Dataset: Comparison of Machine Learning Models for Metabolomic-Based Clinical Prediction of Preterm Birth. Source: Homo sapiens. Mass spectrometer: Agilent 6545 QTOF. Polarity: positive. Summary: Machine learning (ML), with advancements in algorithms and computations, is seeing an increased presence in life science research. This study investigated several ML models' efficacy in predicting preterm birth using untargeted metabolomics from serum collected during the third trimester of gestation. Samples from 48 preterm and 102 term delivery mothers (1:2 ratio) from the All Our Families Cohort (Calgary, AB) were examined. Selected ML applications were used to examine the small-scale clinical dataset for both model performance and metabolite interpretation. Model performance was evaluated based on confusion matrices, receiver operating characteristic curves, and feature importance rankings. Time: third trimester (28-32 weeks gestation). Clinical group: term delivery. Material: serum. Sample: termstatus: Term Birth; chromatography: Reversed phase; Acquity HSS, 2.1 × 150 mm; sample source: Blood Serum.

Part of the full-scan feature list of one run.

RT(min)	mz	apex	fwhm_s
1.91	137.998	2.1e3	6
1.91	176.127	1.4e3	7
1.91	202.038	8.2e2	10
1.91	259.078	6.9e3	7
1.92	293.146	5.8e3	6
1.92	275.109	4.5e3	8
1.92	210.073	4.2e3	6
1.92	124.544	1.9e3	10
1.92	157.046	1.1e3	8
1.93	202.107	1.2e3	7
1.94	215.139	8.5e2	6
1.94	149.037	1.7e3	6
1.95	196.094	2.0e3	6
1.95	303.103	1.6e3	20
1.95	220.100	1.1e3	6
1.96	277.058	1.3e3	8
1.96	139.033	3.6e3	8
1.96	184.094	1.9e3	11
1.96	217.038	1.1e3	8
1.96	269.185	9.6e2	7
1.97	90.091	3.4e3	10
1.97	276.130	1.1e3	6
1.97	99.033	8.6e2	11
1.99	181.058	2.3e3	7
1.99	159.076	1.0e3	7
1.99	167.002	8.4e2	8
1.99	167.031	4.7e3	7
1.99	100.075	4.3e3	10
2.00	113.523	1.4e3	7
2.00	162.056	8.7e2	7
2.00	182.078	3.0e3	7
2.00	172.133	3.0e3	6
2.01	204.123	3.6e3	7
2.01	145.034	9.9e2	22
2.01	273.093	2.1e3	14
2.01	223.082	1.4e3	7
2.01	211.093	8.4e2	9
2.02	245.063	9.1e2	7
2.02	217.154	9.0e2	12
2.02	262.127	1.3e3	13
2.03	247.071	3.0e3	6
2.03	263.109	8.4e2	10
2.03	183.063	2.2e3	7
2.04	253.117	3.1e3	6
2.04	162.091	1.3e3	16
2.04	228.573	9.1e2	7
2.05	159.529	1.1e3	5
2.05	88.076	1.2e3	8
2.06	239.077	4.6e3	7
2.06	185.040	1.2e3	8
2.06	170.154	9.3e2	6
2.06	83.085	1.4e3	5
2.06	261.059	1.4e3	7
2.07	201.073	3.1e3	9
2.07	88.932	9.9e2	57
2.08	188.128	1.2e3	9
2.09	321.141	1.4e3	13
2.09	144.048	1.3e3	4
2.11	180.063	1.4e3	8
2.11	159.065	1.1e3	8
2.12	272.134	1.5e3	6
2.12	252.122	9.5e2	9
2.13	198.074	2.9e3	7
2.13	122.096	2.1e3	10
2.14	158.027	1.0e3	4
2.16	166.047	1.2e3	13
2.16	187.094	2.1e3	6
2.16	156.063	1.5e3	5
2.17	305.119	9.4e2	13
2.18	168.063	6.7e3	7
2.18	191.079	3.3e3	8
2.19	289.124	2.7e3	17
2.20	171.062	5.9e3	22
2.20	101.059	1.7e3	7
2.20	227.052	4.7e3	6
2.20	210.073	3.2e3	9
2.20	179.029	8.9e2	8
2.21	324.160	9.6e2	10
2.22	139.036	4.5e3	8
2.22	186.074	9.3e2	7
2.22	170.051	1.0e3	8
2.23	98.518	2.7e3	7
2.23	136.028	2.5e3	5
2.23	277.065	4.7e3	6
2.23	212.000	1.4e3	7
2.23	271.048	1.3e3	5
2.23	201.007	8.7e2	7
2.24	263.020	1.4e3	7
2.25	267.132	1.7e3	7
2.26	240.083	2.5e3	9
2.26	124.530	1.1e3	6
2.27	204.123	3.2e3	7
2.27	120.042	9.5e2	6
2.28	98.059	1.1e3	7
2.28	168.045	3.1e3	8
2.32	247.128	1.7e3	8
2.33	89.507	5.4e3	54
2.33	141.958	4.8e3	95
2.33	122.964	1.4e3	143
2.35	152.069	2.2e3	15
2.36	156.063	2.2e3	7
2.36	104.008	9.1e2	93
2.36	68.993	4.3e3	109
2.36	127.039	1.9e3	7
2.37	237.120	9.5e2	10
2.37	149.020	4.4e3	8
2.39	155.068	9.7e2	8
2.40	61.007	8.6e2	41
2.40	132.003	5.2e3	141
2.40	197.078	1.1e3	29
2.40	182.985	1.1e3	81
2.40	211.094	1.0e3	12
2.41	157.096	4.9e3	3
2.41	111.091	2.6e3	6
2.42	242.099	1.7e3	11
2.42	229.103	1.2e3	13
2.43	246.102	1.0e3	9
2.43	334.172	2.0e3	10
2.43	166.123	8.5e2	6
2.44	188.127	1.3e3	12
2.45	136.075	1.3e3	7
2.45	203.146	9.0e2	7
2.45	164.068	8.7e2	10
2.46	224.125	1.3e3	9
2.46	169.065	1.2e3	6
2.47	163.034	3.2e3	5
2.47	192.065	1.6e3	8
2.47	215.052	1.0e3	12
2.47	94.064	1.0e3	8
2.49	169.047	5.3e3	9
2.49	181.057	8.8e2	8
2.50	275.109	3.6e3	11
2.50	365.167	1.1e3	11
2.51	256.115	8.3e2	12
2.52	226.105	1.8e3	7
2.53	167.067	3.7e3	10
2.53	287.109	1.1e3	29
2.54	250.038	1.1e3	7
2.54	105.044	9.0e2	6
2.54	91.054	5.7e3	7
2.54	77.038	4.8e3	7
2.54	172.096	2.7e3	10
2.54	283.164	2.5e3	8
2.55	210.049	4.0e3	6
2.55	93.070	2.7e3	6
2.55	119.073	2.0e3	6
2.55	319.134	1.1e3	6
2.55	471.229	9.2e2	7
2.55	102.046	2.9e3	5
2.55	296.079	9.6e2	7
2.56	149.059	6.7e3	7
2.56	107.049	6.1e3	7
2.56	105.069	1.5e3	7
2.56	191.079	1.3e3	7
2.57	188.068	5.5e3	6
2.57	282.118	2.9e3	5
2.57	118.065	1.8e3	7
2.57	243.083	5.5e3	9
2.57	132.052	8.4e2	7
2.58	279.130	1.4e3	7
2.60	189.043	5.8e3	5
2.60	328.138	3.6e3	17
2.60	175.107	3.0e3	10
2.60	124.064	9.5e2	5
2.60	118.046	3.4e3	6
2.61	87.080	2.5e3	6
2.61	185.078	5.7e3	11
2.61	92.535	2.2e3	5
2.61	310.127	1.4e3	16
2.62	216.084	1.2e3	8
2.63	164.920	9.2e2	50
2.64	211.057	1.4e3	15
2.66	203.052	2.4e3	7
2.66	123.061	1.6e3	6
2.67	114.091	3.3e3	8
2.67	159.065	1.2e3	8
2.67	240.101	9.4e2	10
2.68	173.080	4.4e3	9
2.70	204.123	5.1e3	5
2.70	90.091	5.0e3	7
2.70	285.177	3.2e3	6
2.70	239.077	1.9e3	6
2.71	106.041	8.6e2	6
2.72	125.071	6.7e3	5
2.72	261.059	3.3e3	6
2.72	295.126	1.2e3	12
2.72	116.071	9.9e2	12
2.73	181.094	2.5e3	14
2.74	180.101	1.4e3	5
2.76	187.094	2.5e3	6
2.76	231.083	2.4e3	9
2.76	186.073	1.8e3	5
2.77	249.126	1.7e3	6
2.77	125.060	1.3e3	4
2.77	146.041	1.1e3	5
2.77	225.074	8.5e2	7
2.78	205.044	3.5e3	6
2.78	326.242	1.7e3	5
2.79	120.531	1.1e3	5
2.80	261.120	3.5e3	14
2.80	193.094	1.1e3	6
2.80	240.122	1.2e3	12
2.82	164.068	3.0e3	6
2.82	226.105	1.2e3	10
2.82	224.126	3.8e3	5
2.82	334.172	3.7e3	5
2.82	185.042	1.7e3	7
2.82	176.070	8.9e2	7
2.83	155.117	1.3e3	5
2.84	307.161	2.8e3	5
2.84	123.091	1.4e3	20
2.84	169.061	9.6e2	3
2.84	205.094	8.8e2	6
2.84	184.040	3.7e3	7
2.84	216.123	2.7e3	4
2.84	299.159	2.4e3	5
2.85	240.084	1.6e3	7
2.85	321.141	6.4e3	6
2.85	147.052	4.7e3	8
2.85	218.174	2.4e3	3
2.85	158.002	1.9e3	92
2.85	221.089	1.3e3	20
2.86	320.157	6.9e3	4
2.86	182.078	2.3e3	6
2.86	205.133	8.5e2	6
2.86	233.099	1.3e3	40
2.86	144.102	1.2e3	9
2.87	171.062	5.0e3	4
2.87	201.073	6.0e3	5
2.87	197.078	5.6e3	5
2.87	215.088	4.2e3	5
2.87	170.079	1.7e3	6
2.88	224.090	1.9e3	8
2.89	130.065	1.3e3	9
2.89	212.128	1.1e3	10
2.89	133.099	1.1e3	4
2.90	167.067	5.1e3	5
2.90	84.959	2.3e3	155
2.90	200.071	1.7e3	4
2.90	156.102	1.2e3	4
2.90	152.107	1.2e3	4
2.90	289.124	1.6e3	5
2.91	125.986	4.3e3	160
2.91	302.146	3.2e3	5
2.91	319.139	2.1e3	4
2.91	203.088	1.6e3	7
2.91	155.068	9.3e2	13
2.91	255.083	1.9e3	10
2.91	259.075	1.4e3	4
2.92	437.310	1.3e3	3
2.93	184.169	1.9e3	4
2.95	219.053	2.1e3	4
2.95	87.028	8.4e2	4
2.95	117.540	1.4e3	4
2.96	164.068	2.9e3	6
2.96	233.077	2.5e3	4
2.96	296.064	1.1e3	4
2.96	212.148	1.3e3	5
2.97	116.071	1.9e3	7
2.97	181.047	1.5e3	7
2.97	125.107	1.5e3	4
2.97	264.613	1.4e3	4
2.98	138.053	2.6e3	7
2.98	220.116	2.5e3	5
2.98	379.710	2.3e3	4
2.98	188.031	2.1e3	5
2.99	242.099	3.2e3	5
2.99	273.093	1.5e3	6
2.99	170.045	8.6e2	6
3.00	228.120	2.6e3	4
3.01	395.177	1.5e3	4
3.01	192.026	9.0e2	5
3.01	337.172	1.4e3	20
3.01	214.143	9.0e2	4
3.02	437.310	2.7e3	4
3.02	223.106	1.0e3	4
3.02	195.063	1.6e3	7
3.02	249.064	1.4e3	4
3.02	121.520	1.4e3	4
3.02	305.119	1.3e3	5
3.02	291.131	9.9e2	8
3.02	101.007	8.8e2	4
3.03	147.030	2.0e3	45
3.03	207.023	1.3e3	4
3.03	163.034	1.2e3	8
3.03	387.199	8.8e2	4
3.03	180.063	2.3e3	17
3.03	214.117	8.9e2	4
3.04	289.124	1.6e3	5
3.05	203.088	2.0e3	7
3.05	231.119	1.8e3	4
3.05	146.117	1.1e3	4
3.05	238.106	1.6e3	5
3.05	110.059	8.3e2	10
3.06	167.067	2.9e3	6
3.07	212.091	1.5e3	8
3.07	257.148	9.9e2	4
3.07	254.099	9.3e2	7
3.07	170.118	3.4e3	4
3.07	192.063	3.1e3	5
3.07	190.047	9.2e2	4
3.08	257.099	5.8e3	5
3.08	201.073	4.5e3	6
3.08	215.088	2.7e3	5
3.08	227.052	2.0e3	5
3.08	183.071	1.8e3	3
3.08	279.131	1.7e3	11
3.08	130.526	8.3e2	4
3.08	185.078	6.8e3	4
3.08	140.068	3.3e3	22
3.09	293.146	1.6e3	4
3.09	239.088	1.4e3	6
3.09	184.094	1.3e3	7
3.09	348.188	8.5e2	4
3.10	144.102	2.1e3	4
3.10	409.242	1.1e3	5
3.10	235.105	9.4e2	5
3.10	169.097	2.8e3	4
3.11	165.052	8.7e2	7
3.12	201.109	2.1e3	4
3.12	194.117	8.3e2	12
3.13	172.133	3.1e3	4
3.13	253.152	9.8e2	4
3.13	186.112	9.0e2	5
3.14	251.055	2.6e3	3
3.14	107.541	1.8e3	5
3.14	124.075	9.9e2	5
3.14	261.120	5.1e3	14
3.14	87.028	2.2e3	4
3.14	133.051	1.7e3	4
3.14	319.135	1.1e3	8
3.14	253.053	8.6e2	3
3.15	182.078	4.4e3	9
3.15	144.080	9.6e2	6
3.16	219.054	6.7e3	5
3.16	224.089	2.3e3	8
3.16	204.159	1.3e3	3
3.16	282.130	1.1e3	5
3.16	224.127	1.2e3	5
3.16	263.135	1.1e3	3
3.17	329.203	3.1e3	3
3.17	173.080	2.3e3	6
3.18	300.133	4.4e3	4
3.18	156.102	3.8e3	4
3.18	367.230	1.5e3	3
3.18	173.129	1.3e3	4
3.18	149.057	9.0e2	4
3.18	227.138	3.4e3	4
3.18	242.100	1.9e3	6
3.18	126.554	9.6e2	4
3.18	106.041	9.2e2	3
3.19	235.054	1.1e3	3
3.19	168.100	2.2e3	5
3.19	100.112	1.3e3	4
3.19	258.206	1.2e3	5
3.19	210.074	8.8e2	17
3.20	287.109	4.0e3	4
3.20	247.114	3.0e3	5
3.20	146.117	2.9e3	4
3.20	126.055	1.9e3	4
3.20	155.070	9.0e2	4
3.21	185.128	5.3e3	3
3.21	126.091	9.0e2	5
3.21	108.044	1.1e3	4
3.22	208.094	4.0e3	10
3.22	231.083	2.8e3	5
3.22	142.086	9.1e2	6
3.22	211.093	6.3e3	20
3.22	221.090	1.8e3	6
3.22	348.188	1.1e3	4
3.22	111.044	1.1e3	5
3.23	267.141	8.4e2	3
3.24	231.119	9.1e2	4
3.24	214.143	3.9e3	3
3.24	273.130	2.5e3	9
3.24	143.070	1.8e3	4
3.24	334.172	1.8e3	4
3.26	165.112	6.2e3	3
3.26	276.143	3.3e3	4
3.26	249.064	2.2e3	3
3.26	153.052	1.7e3	6
3.26	182.138	1.1e3	3
3.26	103.075	1.1e3	3
3.26	290.147	9.5e2	4
3.27	175.034	3.1e3	6
3.27	102.033	1.7e3	3
3.27	140.107	1.1e3	4
3.27	261.064	9.2e2	6
3.27	201.073	5.3e3	6
3.27	283.164	2.9e3	11
3.27	244.128	2.5e3	3
3.27	169.017	2.1e3	5
3.27	260.110	1.6e3	3
3.27	491.655	1.3e3	4
3.27	131.036	1.1e3	5
3.28	335.157	2.1e3	5
3.28	105.525	8.9e2	5
3.28	164.068	1.6e3	7
3.28	169.060	1.4e3	3
3.29	238.104	1.6e3	6
